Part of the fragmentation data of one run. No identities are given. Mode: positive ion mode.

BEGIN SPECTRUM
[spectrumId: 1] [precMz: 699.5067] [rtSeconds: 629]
699.5040 (100.0)  697.7983 (4.0)  697.4435 (5.7)  697.1189 (8.2)  696.7787 (6.5)
415.2368 (4.5)  360.2222 (2.3)  359.2157 (13.1)  226.9481 (13.0)  158.9632 (3.5)
END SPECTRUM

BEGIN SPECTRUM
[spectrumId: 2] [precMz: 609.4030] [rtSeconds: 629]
609.4025 (100.0)  607.4746 (4.2)  283.2544 (6.4)  255.2320 (7.3)
END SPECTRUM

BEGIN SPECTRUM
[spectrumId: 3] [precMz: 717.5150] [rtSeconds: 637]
717.5172 (100.0)  715.4951 (9.8)  630.4742 (2.6)  629.4714 (6.1)  488.8123 (2.1)
461.2843 (5.6)  398.8661 (3.1)  383.3112 (2.4)  348.8934 (2.4)  335.2128 (9.2)
226.9507 (3.5)
END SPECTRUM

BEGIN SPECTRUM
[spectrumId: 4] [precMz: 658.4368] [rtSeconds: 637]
658.4373 (100.0)  656.5003 (7.0)  656.4692 (4.7)  656.3337 (4.3)  655.4786 (9.4)
321.2399 (3.8)  319.2192 (7.7)
END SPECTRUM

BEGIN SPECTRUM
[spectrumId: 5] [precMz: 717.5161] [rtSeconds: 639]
717.5156 (100.0)  715.5041 (39.0)  692.7990 (6.4)  692.4471 (5.3)  692.1295 (5.2)
629.4688 (4.0)  627.4548 (5.0)  466.8572 (4.3)  461.2820 (6.9)  398.8742 (4.3)
336.2167 (5.1)  335.2166 (7.6)  333.1923 (8.7)  243.9433 (7.2)  226.9483 (19.6)
158.9665 (4.0)
END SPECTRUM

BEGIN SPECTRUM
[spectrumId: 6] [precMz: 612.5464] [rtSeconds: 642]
612.5460 (37.2)  610.0679 (7.8)  609.7429 (9.7)  609.4080 (11.7)  354.3321 (4.3)
311.2929 (6.8)  284.2639 (16.9)  283.2589 (100.0)  283.2045 (4.3)  256.2337 (15.8)
255.2290 (95.5)  226.9503 (7.2)  158.9636 (5.1)
END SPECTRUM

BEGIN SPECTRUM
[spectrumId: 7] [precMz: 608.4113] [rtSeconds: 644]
608.4108 (100.0)  311.2988 (1.7)  283.2617 (14.2)  265.9569 (6.2)  255.2279 (15.2)
226.9506 (4.3)  200.9499 (1.2)  197.9731 (3.2)  158.9626 (2.2)  129.9871 (5.4)
90.9751 (3.3)
END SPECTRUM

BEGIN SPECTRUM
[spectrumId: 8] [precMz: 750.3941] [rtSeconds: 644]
713.3721 (2.6)  712.3738 (20.9)  712.2834 (1.2)  711.3686 (48.0)  711.2148 (1.4)
710.3742 (48.6)  709.3681 (100.0)  709.2289 (2.5)  695.3420 (1.2)  694.3437 (1.3)
693.3365 (1.3)  361.2631 (2.1)  226.9506 (3.7)  184.0705 (1.6)  146.9796 (2.1)
END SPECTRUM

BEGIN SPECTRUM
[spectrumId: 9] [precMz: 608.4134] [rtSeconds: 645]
608.4120 (100.0)  605.4124 (2.7)  283.2596 (18.9)  265.9579 (6.3)  255.2292 (17.2)
227.1990 (1.6)  226.9475 (5.7)  200.9505 (1.9)  197.9725 (2.3)  158.9630 (5.2)
129.9866 (5.4)  90.9761 (2.8)
END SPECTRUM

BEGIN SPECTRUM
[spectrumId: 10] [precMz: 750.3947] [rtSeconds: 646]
713.3785 (2.6)  712.3704 (17.1)  711.3685 (43.7)  711.2350 (1.0)  710.3734 (47.7)
710.2626 (1.3)  709.3695 (100.0)  709.2291 (1.2)  695.3306 (1.3)  693.3404 (1.2)
361.2673 (1.7)  226.9491 (3.4)
END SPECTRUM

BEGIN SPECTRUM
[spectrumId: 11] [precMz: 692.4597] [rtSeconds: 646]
692.4574 (100.0)  352.8951 (5.3)  294.9355 (4.1)  265.9582 (8.0)  226.9479 (20.0)
216.9196 (14.1)  184.0699 (5.1)  158.9618 (9.7)
END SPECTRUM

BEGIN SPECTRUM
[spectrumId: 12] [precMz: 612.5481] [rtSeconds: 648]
612.5470 (33.1)  610.4217 (3.9)  610.3201 (2.4)  609.4960 (3.6)  609.4108 (12.2)
311.2885 (8.5)  284.2634 (25.0)  283.2599 (92.8)  257.2355 (2.5)  256.2310 (18.7)
255.2294 (100.0)  227.1947 (3.7)  226.9478 (2.5)  216.9191 (3.1)
END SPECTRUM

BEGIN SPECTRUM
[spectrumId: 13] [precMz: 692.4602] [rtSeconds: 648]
692.4583 (100.0)  690.1967 (5.0)  689.4485 (5.4)  294.9362 (4.9)  265.9610 (7.8)
226.9483 (31.7)  218.9179 (7.3)  216.9222 (10.0)  158.9617 (9.4)  90.9752 (9.4)
END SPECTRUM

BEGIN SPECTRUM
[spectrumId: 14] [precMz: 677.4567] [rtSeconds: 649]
677.4478 (100.0)  675.5087 (5.2)  674.9239 (5.5)  674.4191 (8.1)  341.2042 (4.5)
265.9586 (13.1)  226.9504 (13.8)  158.9623 (5.3)  129.9874 (4.6)
END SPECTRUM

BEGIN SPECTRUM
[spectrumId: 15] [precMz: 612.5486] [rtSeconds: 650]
612.5457 (35.2)  609.5150 (2.6)  609.3169 (2.0)  311.2878 (4.4)  285.2709 (2.7)
284.2622 (15.7)  283.2601 (93.9)  256.2314 (22.6)  255.2299 (100.0)  227.1997 (6.1)
END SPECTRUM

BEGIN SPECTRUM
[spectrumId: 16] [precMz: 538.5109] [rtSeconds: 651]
521.5081 (1.8)  520.4944 (3.4)  283.2813 (2.6)  282.2758 (18.5)  266.2693 (1.6)
265.9559 (2.6)  265.2697 (19.8)  264.2661 (100.0)  256.2599 (1.9)  253.2706 (2.4)
252.2671 (11.1)  226.9518 (1.5)  197.9724 (1.3)  158.9633 (2.0)  129.9855 (4.5)
90.9770 (2.4)
END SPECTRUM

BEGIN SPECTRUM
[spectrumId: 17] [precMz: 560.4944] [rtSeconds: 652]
560.4951 (100.0)  557.4955 (3.6)  312.2893 (2.1)  226.9478 (3.9)  171.1350 (2.7)
END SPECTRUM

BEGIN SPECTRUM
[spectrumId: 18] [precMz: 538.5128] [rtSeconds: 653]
521.5086 (1.6)  520.5027 (2.6)  502.4942 (1.8)  283.2836 (2.3)  282.2766 (18.2)
266.2756 (2.5)  265.9605 (2.5)  265.2701 (22.0)  264.2655 (100.0)  256.2610 (2.6)
253.2690 (1.7)  252.2662 (11.8)  226.9478 (1.4)  158.9628 (1.3)  129.9868 (5.4)
90.9780 (1.2)
END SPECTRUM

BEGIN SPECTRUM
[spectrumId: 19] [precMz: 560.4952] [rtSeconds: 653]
560.4946 (100.0)  312.2914 (2.9)  284.2668 (3.5)  90.9765 (3.6)
END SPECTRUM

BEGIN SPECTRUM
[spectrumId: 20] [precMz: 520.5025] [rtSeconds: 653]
518.3617 (5.4)  282.2754 (15.9)  265.2712 (16.3)  264.2663 (100.0)  252.2634 (8.1)
226.9506 (6.8)
END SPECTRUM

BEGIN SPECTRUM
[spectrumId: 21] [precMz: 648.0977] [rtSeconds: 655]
648.0991 (100.0)  646.4172 (6.3)  441.2809 (6.4)  347.1712 (11.6)  291.1132 (5.4)
226.9472 (16.4)  189.1645 (4.3)  158.9592 (6.3)
END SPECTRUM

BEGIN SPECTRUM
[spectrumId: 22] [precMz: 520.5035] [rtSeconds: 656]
283.2819 (6.7)  282.2761 (15.5)  265.2695 (16.1)  264.2651 (100.0)  253.2692 (7.3)
252.2651 (17.8)  158.9617 (4.4)  90.9741 (3.9)
END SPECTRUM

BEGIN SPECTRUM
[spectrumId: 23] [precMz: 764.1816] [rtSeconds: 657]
764.1845 (100.0)  762.5079 (27.1)  762.1015 (9.5)  760.9905 (10.4)  741.1631 (10.7)
719.4548 (9.2)  626.5140 (11.6)  625.5112 (19.9)  623.4875 (15.9)  622.4838 (10.3)
621.4816 (23.8)  599.4968 (12.0)  265.9626 (8.3)  226.9503 (57.2)  164.0062 (32.0)
158.9643 (12.6)
END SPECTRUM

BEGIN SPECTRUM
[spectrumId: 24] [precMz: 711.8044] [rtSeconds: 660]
711.8104 (100.0)  311.2966 (5.4)  265.9611 (5.7)  226.9474 (6.4)  158.9606 (6.1)
END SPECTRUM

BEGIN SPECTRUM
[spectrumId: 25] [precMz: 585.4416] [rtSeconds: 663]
585.4419 (100.0)  583.8876 (2.1)  583.4191 (3.2)  529.3802 (3.9)  511.3662 (2.4)
255.2273 (2.2)  243.9403 (5.3)  226.9487 (15.2)  158.9630 (6.9)  107.9652 (3.7)
END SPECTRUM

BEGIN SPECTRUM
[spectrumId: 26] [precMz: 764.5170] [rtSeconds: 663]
764.5184 (100.0)  762.4988 (9.2)  761.9169 (5.6)  761.5103 (4.2)  761.1856 (4.7)
760.8456 (4.3)  719.4451 (4.6)  626.5129 (9.0)  625.5047 (14.5)  623.5001 (7.3)
622.4801 (5.7)  621.4794 (9.4)  339.2881 (7.1)  226.9509 (14.9)  164.0079 (9.4)
120.9650 (5.0)
END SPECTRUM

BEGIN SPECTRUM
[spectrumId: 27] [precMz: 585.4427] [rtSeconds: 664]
585.4437 (100.0)  583.4197 (5.6)  529.3774 (2.9)  283.2664 (2.8)  255.2329 (2.4)
243.9404 (9.2)  242.9250 (3.1)  226.9488 (12.5)  158.9637 (10.8)  90.9750 (3.2)
END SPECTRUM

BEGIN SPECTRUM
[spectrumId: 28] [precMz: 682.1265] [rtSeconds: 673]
682.1234 (100.0)  243.9409 (8.6)  226.9506 (8.7)  216.9186 (8.4)
END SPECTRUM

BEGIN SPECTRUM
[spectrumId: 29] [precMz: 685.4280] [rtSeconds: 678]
685.4287 (100.0)  683.4561 (0.9)  683.1276 (0.7)  682.7935 (2.0)  682.4588 (3.1)
682.1285 (1.8)  681.9479 (0.6)  667.4481 (0.7)  619.5278 (1.2)  226.9489 (0.7)
158.9641 (0.6)
END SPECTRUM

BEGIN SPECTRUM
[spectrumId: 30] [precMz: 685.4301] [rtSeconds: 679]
685.4293 (100.0)  682.4589 (1.3)  682.1311 (0.8)
END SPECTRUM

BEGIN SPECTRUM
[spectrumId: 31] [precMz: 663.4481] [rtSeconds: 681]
663.4467 (16.3)  661.5330 (3.5)  660.4329 (1.5)  660.1877 (2.1)  659.9263 (1.6)
609.3903 (3.6)  608.3886 (17.4)  608.3270 (2.3)  607.3872 (40.4)  553.3316 (6.1)
552.3263 (20.1)  551.3239 (69.2)  497.2655 (5.6)  496.2636 (32.9)  495.2608 (100.0)
495.1813 (2.3)  441.2148 (1.5)  440.2003 (7.8)  439.2004 (30.1)  383.1394 (5.1)
363.1683 (1.5)  307.1062 (1.5)  226.9490 (3.5)  158.9658 (2.3)
END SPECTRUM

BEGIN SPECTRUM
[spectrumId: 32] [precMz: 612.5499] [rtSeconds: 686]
612.5508 (42.1)  311.2941 (8.6)  285.2673 (3.3)  284.2646 (15.9)  283.2625 (99.4)
283.2191 (3.3)  256.2332 (17.7)  255.2310 (100.0)  227.1981 (4.2)
END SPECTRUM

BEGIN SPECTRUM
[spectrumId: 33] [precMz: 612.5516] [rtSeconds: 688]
612.5519 (36.6)  311.2917 (5.5)  285.2693 (3.4)  284.2635 (15.6)  283.2610 (100.0)
257.2417 (1.8)  256.2340 (18.3)  255.2309 (91.2)  227.2005 (4.8)
END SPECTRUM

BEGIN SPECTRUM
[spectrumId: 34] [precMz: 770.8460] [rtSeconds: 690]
727.4562 (5.7)  626.5017 (3.5)  431.9148 (2.5)  430.9062 (13.0)  362.9239 (34.3)
294.9356 (8.5)  265.9640 (3.3)  227.9529 (3.9)  226.9505 (100.0)  164.0055 (4.5)
158.9636 (13.3)  90.9780 (5.4)
END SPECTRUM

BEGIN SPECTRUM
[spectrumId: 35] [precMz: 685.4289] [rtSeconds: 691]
685.4304 (100.0)  682.4626 (2.8)  619.5359 (2.7)  615.4941 (2.9)  283.2654 (2.9)
265.9630 (3.5)  226.9499 (6.4)  158.9658 (3.9)
END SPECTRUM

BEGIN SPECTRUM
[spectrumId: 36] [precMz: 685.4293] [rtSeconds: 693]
685.4321 (100.0)  619.5403 (4.9)  615.4909 (5.6)  226.9523 (5.6)  158.9656 (7.3)
END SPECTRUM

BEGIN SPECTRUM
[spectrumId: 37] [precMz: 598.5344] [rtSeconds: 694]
598.5367 (57.6)  371.3271 (9.2)  370.3280 (31.0)  343.3027 (9.5)  342.2975 (35.7)
311.2881 (3.9)  284.2666 (20.7)  283.2639 (100.0)  256.2337 (18.9)  255.2309 (82.5)
227.2019 (4.3)  226.9518 (28.0)  158.9637 (16.1)  129.9881 (4.6)  90.9756 (6.0)
END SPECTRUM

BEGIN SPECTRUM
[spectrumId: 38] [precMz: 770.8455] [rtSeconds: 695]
767.4956 (3.9)  727.4678 (6.8)  430.9086 (9.4)  362.9256 (22.2)  294.9341 (4.6)
227.9501 (3.9)  226.9502 (100.0)  184.0712 (3.7)  158.9630 (14.3)  90.9776 (3.7)
END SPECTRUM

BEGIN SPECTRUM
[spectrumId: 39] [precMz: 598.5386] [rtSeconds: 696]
598.5403 (61.6)  371.3316 (6.1)  370.3284 (28.7)  343.2984 (7.7)  342.2986 (22.1)
314.2701 (3.7)  311.2920 (9.1)  284.2659 (14.2)  283.2628 (100.0)  256.2350 (12.6)
255.2310 (78.3)  255.1922 (3.3)  227.2029 (4.1)  226.9501 (20.6)  158.9635 (19.2)
132.1007 (4.0)  90.9773 (8.1)
END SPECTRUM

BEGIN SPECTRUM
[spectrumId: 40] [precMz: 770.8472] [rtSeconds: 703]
767.1891 (3.7)  629.4795 (3.2)  498.8976 (3.0)  430.9092 (17.0)  362.9240 (21.3)
294.9378 (7.6)  265.9637 (5.2)  226.9503 (100.0)  158.9652 (11.8)  129.9880 (3.6)
END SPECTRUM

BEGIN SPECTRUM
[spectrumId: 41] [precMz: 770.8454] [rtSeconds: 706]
626.5199 (4.2)  498.9016 (2.8)  430.9141 (15.9)  362.9248 (24.9)  294.9398 (9.1)
265.9658 (5.8)  227.9554 (3.7)  226.9510 (100.0)  158.9643 (11.0)  129.9898 (2.7)
90.9760 (5.8)
END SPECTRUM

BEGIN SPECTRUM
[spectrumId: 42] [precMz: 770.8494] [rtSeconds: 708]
767.7335 (2.6)  727.4700 (3.5)  626.5164 (2.7)  430.9136 (13.6)  363.9347 (2.6)
362.9261 (21.7)  294.9386 (6.8)  265.9649 (2.8)  227.9551 (2.9)  226.9512 (100.0)
226.9094 (2.9)  158.9647 (15.0)
END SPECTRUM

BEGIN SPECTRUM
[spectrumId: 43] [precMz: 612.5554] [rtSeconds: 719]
612.5543 (30.2)  311.2959 (7.0)  285.2686 (2.9)  284.2665 (22.2)  283.2639 (94.0)
269.2508 (2.1)  256.2367 (19.7)  255.2319 (100.0)  227.2016 (5.0)  158.9617 (2.1)
END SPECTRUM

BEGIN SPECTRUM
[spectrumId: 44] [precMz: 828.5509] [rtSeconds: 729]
828.5497 (100.0)  826.5812 (3.1)  825.5717 (2.5)  774.5120 (4.0)  773.5038 (14.4)
772.5004 (2.4)  771.4857 (11.8)  770.4816 (29.1)  769.4773 (68.6)  650.5170 (3.1)
649.5170 (15.3)  648.4966 (2.8)  647.4927 (14.1)  646.4882 (41.2)  645.4857 (89.2)
628.5388 (2.4)  627.5325 (5.7)  624.5105 (4.7)  623.5037 (16.7)  489.2361 (4.9)
465.2358 (3.3)  337.2746 (7.1)  226.9526 (4.2)  207.9989 (11.2)  184.0742 (27.1)
164.9922 (7.5)  146.9823 (72.6)  86.0968 (9.2)
END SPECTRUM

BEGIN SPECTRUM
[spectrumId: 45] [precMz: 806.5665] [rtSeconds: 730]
806.5669 (51.6)  804.5490 (5.0)  803.5386 (5.1)  749.4990 (2.7)  748.4976 (12.7)
747.4926 (28.8)  746.4748 (2.0)  745.4815 (3.0)  744.4684 (3.4)  719.4567 (1.5)
625.5085 (3.6)  624.5045 (13.6)  623.5010 (30.3)  621.4805 (3.8)  620.4749 (3.2)
619.4702 (2.5)  602.5189 (4.8)  601.5200 (10.5)  430.9145 (2.5)  362.9286 (3.5)
226.9524 (10.7)  207.9986 (2.8)  185.0773 (5.4)  184.0744 (100.0)  164.9940 (2.2)
158.9644 (2.9)  146.9825 (40.5)  86.0972 (4.6)
END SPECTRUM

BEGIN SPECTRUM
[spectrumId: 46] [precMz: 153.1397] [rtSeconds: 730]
153.1394 (100.0)  126.1148 (3.1)  125.1080 (7.4)  111.0914 (9.0)  98.0842 (6.7)
96.0824 (10.2)
END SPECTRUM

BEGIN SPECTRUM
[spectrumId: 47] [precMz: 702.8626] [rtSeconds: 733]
514.8023 (1.9)  430.9141 (3.2)  362.9276 (12.4)  350.8927 (5.3)  339.2905 (2.5)
294.9453 (4.5)  288.9253 (8.3)  228.9554 (2.3)  227.9551 (3.3)  226.9529 (100.0)
220.9351 (6.9)  216.9280 (3.1)  185.0795 (4.0)  184.0751 (54.0)  159.9658 (2.0)
158.9649 (28.3)  90.9767 (9.9)
END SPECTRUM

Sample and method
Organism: Mus musculus
Mass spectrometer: impact
Study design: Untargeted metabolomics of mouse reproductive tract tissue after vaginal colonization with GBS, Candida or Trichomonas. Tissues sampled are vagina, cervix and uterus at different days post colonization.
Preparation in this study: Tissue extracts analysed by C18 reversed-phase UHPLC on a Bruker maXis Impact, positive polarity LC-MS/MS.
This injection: material: vagina; method: C18 RP-UHPLC positive maXis Impact; treatment: Trichomonas colonization
